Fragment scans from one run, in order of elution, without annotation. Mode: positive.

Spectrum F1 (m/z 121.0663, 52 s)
(51.0082,10%), (52.0035,24%), (58.9434,15%), (60.9727,34%), (61.9591,14%), (62.9743,24%), (65.0262,13%), (67.0149,100%), (74.9207,16%), (83.9260,4%), (94.0249,10%), (95.0207,11%).

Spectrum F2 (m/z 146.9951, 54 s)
(51.9253,44%), (55.9210,93%), (58.0514,83%), (59.0577,52%), (62.9760,57%), (63.9840,100%), (65.0232,63%), (69.9682,60%), (79.0076,42%), (80.0089,44%), (87.9677,45%), (91.0365,40%), (92.0335,69%), (103.0353,50%).

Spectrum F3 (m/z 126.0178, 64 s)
(53.9401,86%), (55.0050,31%), (55.9360,5%), (55.9998,39%), (57.9357,100%), (58.0624,14%), (59.9299,27%), (63.9290,23%), (64.9348,17%), (72.9343,31%).

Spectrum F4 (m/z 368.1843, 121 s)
(55.0542,82%), (79.0531,67%), (81.0710,74%), (84.0650,68%), (87.0773,60%), (89.0583,59%), (91.0538,100%), (96.0800,58%), (100.0859,72%), (114.1023,60%), (116.0570,71%), (134.0563,66%), (147.0796,72%), (336.1594,57%).

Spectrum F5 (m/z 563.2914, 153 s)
(81.0674,15%), (91.0427,9%), (154.0449,29%), (193.1564,10%), (196.0601,16%), (223.0702,22%), (291.0977,11%), (292.1011,9%), (319.0860,14%), (319.1020,11%), (419.1761,9%), (489.2188,100%), (490.2241,54%), (517.2460,19%).

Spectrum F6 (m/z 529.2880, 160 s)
(87.0819,21%), (88.0211,31%), (107.0849,20%), (111.0843,21%), (114.0316,23%), (133.1002,22%), (138.0133,31%), (154.0479,29%), (168.1315,17%), (179.0583,14%), (223.0659,28%), (248.1693,15%), (439.1791,20%), (529.2849,100%).

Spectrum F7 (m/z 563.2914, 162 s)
(153.0394,46%), (154.0473,49%), (191.0414,28%), (207.0365,50%), (223.0690,100%), (224.0701,19%), (261.1427,17%), (303.0930,21%), (349.0983,24%), (389.2018,18%), (431.2091,44%), (489.2202,85%), (490.2218,26%), (491.2210,19%).

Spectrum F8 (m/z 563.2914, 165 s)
(153.0348,9%), (154.0370,5%), (163.0390,11%), (191.0303,15%), (223.0591,13%), (233.1049,7%), (302.0814,6%), (303.0863,12%), (330.1143,6%), (349.0956,9%), (443.1700,8%), (461.1817,100%), (462.1848,35%), (463.1804,5%).

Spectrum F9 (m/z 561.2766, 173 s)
(153.0372,23%), (154.0464,17%), (163.0468,24%), (191.0486,8%), (207.0397,13%), (222.0558,7%), (223.0675,100%), (224.0672,14%), (249.0494,7%), (295.0925,16%), (295.1535,8%), (345.1013,87%), (346.1102,11%), (401.1626,21%).

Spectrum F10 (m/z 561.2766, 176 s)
(67.0502,8%), (153.0358,19%), (154.0443,26%), (191.0382,10%), (207.0332,13%), (223.0659,100%), (224.0697,10%), (240.0426,13%), (251.0550,8%), (345.0980,22%), (373.1656,12%), (375.1110,43%), (461.1830,13%), (487.1970,12%).

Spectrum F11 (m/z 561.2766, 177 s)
(67.0497,15%), (153.0366,42%), (154.0419,19%), (163.0410,21%), (207.0312,13%), (223.0638,100%), (240.0443,46%), (249.0426,15%), (250.0475,13%), (259.0900,17%), (272.1581,24%), (345.1118,18%), (459.1714,74%), (460.1744,28%).

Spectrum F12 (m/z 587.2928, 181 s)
(91.0058,13%), (152.9865,21%), (153.9939,66%), (154.9975,17%), (162.9930,22%), (190.9852,27%), (343.0720,18%), (425.1495,12%), (427.1342,100%), (428.1397,24%), (455.1708,69%), (456.1781,38%), (457.1689,13%), (483.1962,22%).

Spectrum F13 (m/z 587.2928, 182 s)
(86.0458,10%), (133.0439,10%), (152.9874,14%), (153.9945,45%), (164.0047,12%), (222.0054,11%), (223.0127,10%), (329.0574,13%), (343.0761,11%), (427.1345,75%), (428.1355,47%), (455.1656,100%), (456.1729,19%), (483.1946,11%).

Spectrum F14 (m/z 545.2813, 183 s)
(133.0994,17%), (138.0194,20%), (153.0357,43%), (154.0447,65%), (207.0299,32%), (223.0638,23%), (249.0450,23%), (319.0829,19%), (329.1036,25%), (385.1733,62%), (443.1757,100%), (444.1846,33%), (471.2098,20%), (530.2656,18%).

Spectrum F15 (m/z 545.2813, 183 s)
(73.0098,9%), (153.0369,20%), (154.0482,42%), (191.0431,10%), (199.1087,12%), (207.0340,17%), (223.0711,9%), (249.0498,16%), (329.1053,9%), (385.1689,29%), (425.1698,30%), (443.1766,100%), (444.1812,28%), (471.2092,17%).

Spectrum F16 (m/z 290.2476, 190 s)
(55.0138,87%), (58.0238,12%), (67.0107,100%), (69.0263,20%), (76.9938,20%), (79.0089,59%), (81.0254,45%), (91.0065,37%), (93.0217,48%), (94.0232,11%), (94.9981,11%), (95.0367,20%), (105.0204,39%), (121.0503,19%).

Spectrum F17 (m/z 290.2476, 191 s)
(53.0013,14%), (55.0135,89%), (56.0154,15%), (67.0104,54%), (69.0253,19%), (77.9951,17%), (79.0083,100%), (81.0234,81%), (91.0062,25%), (92.0093,15%), (93.0213,65%), (95.0379,24%), (105.0196,23%), (107.0365,31%).

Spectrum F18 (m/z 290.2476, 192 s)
(54.9785,10%), (55.0144,32%), (67.0124,100%), (68.0144,14%), (69.0269,20%), (76.9945,12%), (79.0105,45%), (81.0248,50%), (93.0243,20%), (95.0396,17%), (105.0231,48%), (107.0368,13%), (121.0494,12%), (147.0645,10%).

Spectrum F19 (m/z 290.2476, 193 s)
(55.0508,89%), (56.0449,14%), (57.0648,9%), (67.0508,100%), (68.0535,9%), (69.0658,18%), (77.0363,16%), (79.0504,27%), (81.0654,68%), (91.0518,23%), (93.0644,15%), (95.0821,36%), (105.0634,20%), (117.0638,9%).

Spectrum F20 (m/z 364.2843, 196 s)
(55.0145,38%), (67.0115,100%), (69.0257,39%), (76.9941,18%), (79.0086,54%), (81.0253,55%), (83.0397,15%), (91.0080,18%), (93.0243,32%), (95.0384,68%), (107.0030,17%), (109.0534,14%), (121.0493,30%), (135.0654,21%).

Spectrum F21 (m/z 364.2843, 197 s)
(55.0134,68%), (57.0294,22%), (67.0116,100%), (69.0253,54%), (76.9934,16%), (79.0096,65%), (81.0256,100%), (85.9575,35%), (91.0066,31%), (93.0230,49%), (95.0378,62%), (109.0517,23%), (121.0490,46%), (135.0639,17%).

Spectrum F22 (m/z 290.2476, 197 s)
(55.0140,77%), (57.0281,21%), (67.0110,87%), (69.0258,27%), (70.0204,19%), (76.9938,36%), (79.0080,78%), (81.0249,100%), (91.0068,65%), (93.0239,51%), (94.0241,27%), (95.0386,18%), (105.0197,21%), (121.0502,19%).

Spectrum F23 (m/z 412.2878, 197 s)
(55.0144,39%), (57.0298,24%), (67.0115,100%), (69.0267,29%), (79.0095,30%), (81.0250,79%), (91.0075,26%), (93.0223,60%), (95.0393,51%), (105.9844,69%), (106.9676,67%), (109.0528,19%), (121.0521,19%), (134.9972,40%).

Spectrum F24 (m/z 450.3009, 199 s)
(56.9928,18%), (57.0284,20%), (72.9857,23%), (109.0035,15%), (131.0022,13%), (134.0055,100%), (135.0104,13%), (148.0216,51%), (149.0206,31%), (176.0472,14%), (206.1473,19%), (207.0902,14%), (271.1272,15%), (386.2606,18%).

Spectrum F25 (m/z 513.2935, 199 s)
(60.0381,31%), (67.0104,29%), (81.0236,62%), (104.0588,70%), (105.0615,40%), (109.0488,31%), (120.0378,43%), (123.0275,30%), (137.9614,87%), (152.9873,100%), (153.9959,49%), (160.0593,39%), (177.0229,38%), (184.0208,67%).

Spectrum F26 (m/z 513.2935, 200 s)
(81.0248,40%), (86.0500,84%), (93.0178,32%), (97.0518,31%), (104.0580,100%), (105.0523,34%), (106.0568,37%), (109.0528,25%), (141.9958,25%), (152.9856,58%), (153.9951,28%), (172.0597,27%), (184.0200,60%), (190.9897,31%).

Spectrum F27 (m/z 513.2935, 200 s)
(81.0231,67%), (93.0232,55%), (95.0387,52%), (104.0563,100%), (105.0596,40%), (119.0403,53%), (124.9468,82%), (125.9525,61%), (137.9629,51%), (147.0662,43%), (152.9882,95%), (162.9925,38%), (180.0084,38%), (206.9807,90%).

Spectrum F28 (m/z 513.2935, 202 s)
(56.0169,26%), (57.0295,33%), (81.0235,57%), (95.0385,42%), (104.0574,100%), (105.0605,50%), (130.9934,27%), (152.9872,40%), (163.0558,33%), (174.0000,26%), (185.0584,26%), (206.0179,37%), (210.0537,63%), (495.2325,35%).

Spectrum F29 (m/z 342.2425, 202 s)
(55.0146,46%), (67.0123,100%), (68.9913,53%), (69.9943,14%), (79.0091,55%), (81.0253,53%), (93.0240,29%), (95.0041,21%), (95.0382,23%), (96.0062,14%), (109.0142,14%), (121.0478,16%), (122.0088,14%), (138.0027,18%).

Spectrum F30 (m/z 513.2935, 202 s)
(81.0244,79%), (85.9595,50%), (104.0590,65%), (120.0361,43%), (137.9617,57%), (152.9848,51%), (153.9948,100%), (155.0231,38%), (173.9951,37%), (182.9926,51%), (190.9864,60%), (206.9857,40%), (255.0471,35%), (413.1469,40%).

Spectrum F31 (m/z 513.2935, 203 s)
(55.0159,47%), (68.9600,78%), (69.0239,54%), (79.0068,41%), (81.0225,77%), (86.0501,44%), (97.0144,98%), (104.0583,100%), (137.9603,74%), (141.9950,97%), (152.9842,70%), (173.0191,55%), (220.1127,50%), (223.0075,39%).

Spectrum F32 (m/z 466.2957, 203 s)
(104.0573,46%), (105.9784,24%), (107.9936,20%), (121.0018,28%), (148.0210,59%), (160.0223,34%), (169.9706,35%), (195.9864,19%), (211.0078,22%), (224.0166,53%), (266.0622,17%), (300.1389,100%), (301.1436,26%), (364.1388,36%).

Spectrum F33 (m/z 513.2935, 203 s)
(57.0298,66%), (60.0383,30%), (79.0070,41%), (81.0247,47%), (83.9957,31%), (87.0531,59%), (104.0578,100%), (119.0347,52%), (137.9638,34%), (153.9946,31%), (162.9951,49%), (166.0048,43%), (180.0112,46%), (184.0165,74%).

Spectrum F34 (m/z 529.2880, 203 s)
(81.0237,7%), (86.0495,10%), (152.9875,19%), (153.9952,100%), (162.9944,8%), (190.9860,19%), (206.9813,25%), (230.0599,7%), (315.0440,10%), (318.1234,7%), (343.0747,25%), (427.1363,65%), (428.1365,18%), (455.1722,20%).

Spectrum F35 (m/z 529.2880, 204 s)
(91.0358,11%), (153.0354,17%), (154.0440,100%), (155.0435,9%), (163.0420,9%), (191.0408,9%), (207.0363,21%), (315.0915,11%), (318.1625,9%), (343.1234,39%), (427.1819,76%), (428.1860,35%), (455.2158,37%), (456.2168,9%).

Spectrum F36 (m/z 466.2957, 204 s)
(86.0920,26%), (106.0224,36%), (122.0534,24%), (134.0520,50%), (148.0706,65%), (160.0672,45%), (170.0273,33%), (211.0601,24%), (224.0688,100%), (252.1011,19%), (266.1114,19%), (300.1929,93%), (301.1895,33%), (364.1873,38%).

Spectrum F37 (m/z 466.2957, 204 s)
(104.0551,37%), (121.0003,54%), (148.0188,78%), (160.0192,64%), (169.9679,27%), (184.0238,33%), (198.0011,27%), (211.0023,28%), (238.0280,31%), (239.0327,25%), (252.0471,26%), (300.1376,100%), (301.1458,62%), (364.1309,31%).

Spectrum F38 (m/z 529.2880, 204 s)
(138.0118,36%), (153.0354,51%), (154.0445,100%), (163.0441,18%), (177.0199,12%), (191.0374,34%), (207.0348,42%), (315.0908,25%), (343.1217,45%), (344.1251,13%), (399.1816,12%), (427.1799,50%), (455.2130,69%), (456.2183,26%).

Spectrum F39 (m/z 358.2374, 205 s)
(55.0143,88%), (67.0115,68%), (79.0094,100%), (81.0240,81%), (91.0071,67%), (93.0248,27%), (95.0034,23%), (95.0379,37%), (105.0221,46%), (107.0356,29%), (109.0171,24%), (119.0357,30%), (121.0137,45%), (145.0495,26%).

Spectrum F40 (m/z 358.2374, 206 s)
(55.0133,49%), (57.0267,51%), (67.0109,100%), (68.9891,36%), (69.0257,61%), (79.0093,55%), (81.0246,54%), (91.0063,53%), (93.0204,64%), (94.0163,41%), (95.0036,33%), (97.0178,29%), (105.0206,76%), (121.0137,53%).

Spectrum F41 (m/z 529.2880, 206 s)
(138.0136,6%), (153.0361,8%), (154.0457,39%), (163.0455,7%), (191.0396,8%), (207.0358,6%), (315.0892,6%), (343.1240,22%), (344.1257,5%), (427.1811,100%), (428.1827,15%), (429.1952,5%), (455.2115,28%), (456.2205,18%).

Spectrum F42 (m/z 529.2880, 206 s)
(153.0336,7%), (154.0430,53%), (155.0462,6%), (163.0409,12%), (191.0388,12%), (199.1230,9%), (207.0305,11%), (239.0567,8%), (319.1654,8%), (343.1207,47%), (427.1797,100%), (428.1815,23%), (455.2099,27%), (456.2149,13%).

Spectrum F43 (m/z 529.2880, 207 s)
(90.9907,9%), (137.9632,7%), (146.9296,7%), (152.9892,14%), (153.9959,49%), (190.9882,14%), (191.9996,7%), (206.9834,15%), (343.0782,21%), (344.0784,12%), (427.1378,100%), (428.1454,14%), (455.1758,19%), (456.1700,9%).

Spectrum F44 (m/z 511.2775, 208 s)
(54.9756,67%), (66.9592,60%), (83.9979,81%), (86.0487,100%), (104.0589,83%), (121.0183,61%), (121.0486,68%), (124.9493,72%), (152.9902,80%), (153.9917,57%), (162.9944,90%), (170.0316,57%), (306.1482,62%), (310.1686,59%).

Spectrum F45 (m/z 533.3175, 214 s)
(74.0163,31%), (81.0244,26%), (119.0402,24%), (125.9681,27%), (136.9934,36%), (152.9856,100%), (153.9943,31%), (163.0022,37%), (190.9870,43%), (223.0161,37%), (302.0286,70%), (303.0429,88%), (304.0424,34%), (515.2649,50%).

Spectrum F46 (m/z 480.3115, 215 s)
(104.0585,26%), (105.9834,9%), (120.9998,45%), (134.0071,100%), (135.0137,14%), (148.0224,58%), (149.0256,15%), (176.0524,14%), (184.0163,9%), (190.0638,12%), (204.0834,10%), (247.0690,8%), (316.1693,9%), (386.2568,10%).

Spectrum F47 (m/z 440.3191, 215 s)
(55.0152,24%), (57.0314,22%), (67.0129,100%), (69.0271,25%), (79.0102,34%), (81.0252,86%), (91.0083,20%), (93.0229,33%), (95.0401,72%), (105.9845,33%), (106.9684,92%), (121.0509,19%), (134.9966,87%), (152.0206,21%).

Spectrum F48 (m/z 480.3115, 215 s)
(86.0499,13%), (104.0604,24%), (105.9790,33%), (119.9928,14%), (120.9999,32%), (134.0069,100%), (135.0115,12%), (148.0215,100%), (149.0258,13%), (162.0352,20%), (176.0517,20%), (184.0220,22%), (276.1275,13%), (302.1493,14%).

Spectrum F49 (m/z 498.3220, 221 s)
(94.9877,37%), (107.9940,40%), (122.0070,35%), (123.0144,29%), (136.0226,66%), (169.9724,76%), (178.0321,25%), (178.0665,27%), (206.1028,35%), (228.0133,100%), (229.0233,26%), (302.1521,27%), (396.1704,67%), (397.1706,67%).

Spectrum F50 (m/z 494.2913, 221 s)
(104.0601,25%), (105.9755,73%), (107.9367,25%), (148.0200,31%), (162.0361,40%), (167.9540,64%), (168.9535,22%), (193.9724,33%), (224.0159,25%), (252.0172,26%), (260.1060,25%), (392.1399,100%), (393.1352,53%), (394.1512,34%).

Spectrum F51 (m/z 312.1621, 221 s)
(54.9774,68%), (55.0130,67%), (58.9530,43%), (67.0114,100%), (69.0271,28%), (79.0085,65%), (81.0240,76%), (85.9588,68%), (86.9451,24%), (91.0064,19%), (93.0209,50%), (95.0372,56%), (103.9666,52%), (121.0508,20%).

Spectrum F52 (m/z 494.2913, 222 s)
(67.0524,20%), (81.0723,21%), (99.0432,14%), (146.0569,27%), (168.0072,49%), (216.1077,19%), (252.0638,26%), (260.1620,31%), (348.1569,23%), (349.1620,19%), (364.1862,14%), (392.1863,100%), (393.1858,23%), (394.1864,17%).

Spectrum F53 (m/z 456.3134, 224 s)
(54.9779,17%), (55.0141,21%), (56.9919,10%), (67.0116,35%), (81.0238,32%), (83.0383,11%), (85.0547,20%), (95.0379,57%), (105.9829,100%), (106.9663,18%), (107.0362,16%), (109.0527,19%), (119.0337,10%), (134.9954,33%).

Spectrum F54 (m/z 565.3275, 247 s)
(106.0244,43%), (107.0314,38%), (125.0565,23%), (157.0731,19%), (164.0087,24%), (260.1580,100%), (314.1767,27%), (348.1657,23%), (349.1603,27%), (350.1767,51%), (416.2570,28%), (418.2754,63%), (419.2874,34%), (420.2921,24%).

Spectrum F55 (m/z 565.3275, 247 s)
(80.0239,42%), (95.0865,54%), (106.0237,55%), (125.0619,46%), (151.1088,39%), (184.0746,50%), (260.1603,100%), (262.1803,50%), (334.1884,52%), (348.1583,47%), (350.1762,50%), (370.2689,40%), (418.2809,89%), (420.2860,60%).

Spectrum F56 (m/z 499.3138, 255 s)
(67.0535,11%), (93.0711,12%), (109.1053,15%), (123.0801,15%), (125.0421,15%), (142.0489,22%), (143.0512,15%), (154.0432,30%), (154.0652,15%), (190.0411,19%), (207.0340,16%), (223.0718,12%), (390.2966,39%), (499.3158,100%).

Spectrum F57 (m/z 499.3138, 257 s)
(136.0795,21%), (138.0170,37%), (153.0454,12%), (154.0487,7%), (154.0882,17%), (164.0286,9%), (180.0641,13%), (190.0830,7%), (191.0439,10%), (259.0661,11%), (298.2507,8%), (390.3084,12%), (426.8536,6%), (499.3134,100%).

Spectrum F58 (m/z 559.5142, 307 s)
(59.0523,1%), (87.0413,8%), (121.0681,5%), (161.1224,2%), (240.1289,3%), (246.2224,3%), (271.1183,1%), (559.5143,100%).

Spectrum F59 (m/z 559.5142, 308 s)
(73.0286,5%), (74.0930,4%), (137.0918,5%), (199.0185,3%), (230.9849,2%), (250.0452,3%), (300.0981,1%), (473.2862,1%), (557.1318,3%), (559.5181,100%).

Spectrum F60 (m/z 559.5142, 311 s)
(67.0525,6%), (69.0356,1%), (70.0670,4%), (88.0894,3%), (89.0613,3%), (104.9959,3%), (133.0813,5%), (163.1165,2%), (204.1024,10%), (251.0465,3%), (281.3056,3%), (345.0955,3%), (515.3104,8%), (559.5153,100%).

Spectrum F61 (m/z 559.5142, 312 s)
(60.0525,2%), (75.0998,7%), (88.0209,9%), (95.0848,5%), (119.9899,2%), (138.0576,5%), (174.1216,3%), (281.2881,4%), (332.0413,4%), (379.1174,3%), (457.2160,4%), (513.3744,2%), (557.8173,2%), (559.5129,100%).

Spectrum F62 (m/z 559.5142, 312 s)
(89.0594,6%), (109.0981,8%), (154.0786,11%), (285.0109,4%), (297.2821,4%), (310.3174,5%), (314.1728,6%), (407.2014,2%), (440.2640,3%), (458.2557,3%), (460.3214,5%), (470.6628,5%), (515.3411,3%), (559.5181,100%).

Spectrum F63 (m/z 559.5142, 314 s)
(59.0500,6%), (95.0885,4%), (97.1027,6%), (119.9908,6%), (121.0528,9%), (185.1260,5%), (197.1282,12%), (223.0669,13%), (333.1463,9%), (426.3535,8%), (457.2789,11%), (469.3068,5%), (515.3297,11%), (559.5161,100%).

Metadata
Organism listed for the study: Marine sponges, algae and tunicates
Study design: The study prioritised one sponge extract containing a new alkaloid family.
Material: marine sponge n-BuOH extract
Method: UPLC-QTOF MS/MS, Agilent 6545
Extract: n-BuOH partition of EtOH extract
Data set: Marine Specimens Lab
Repository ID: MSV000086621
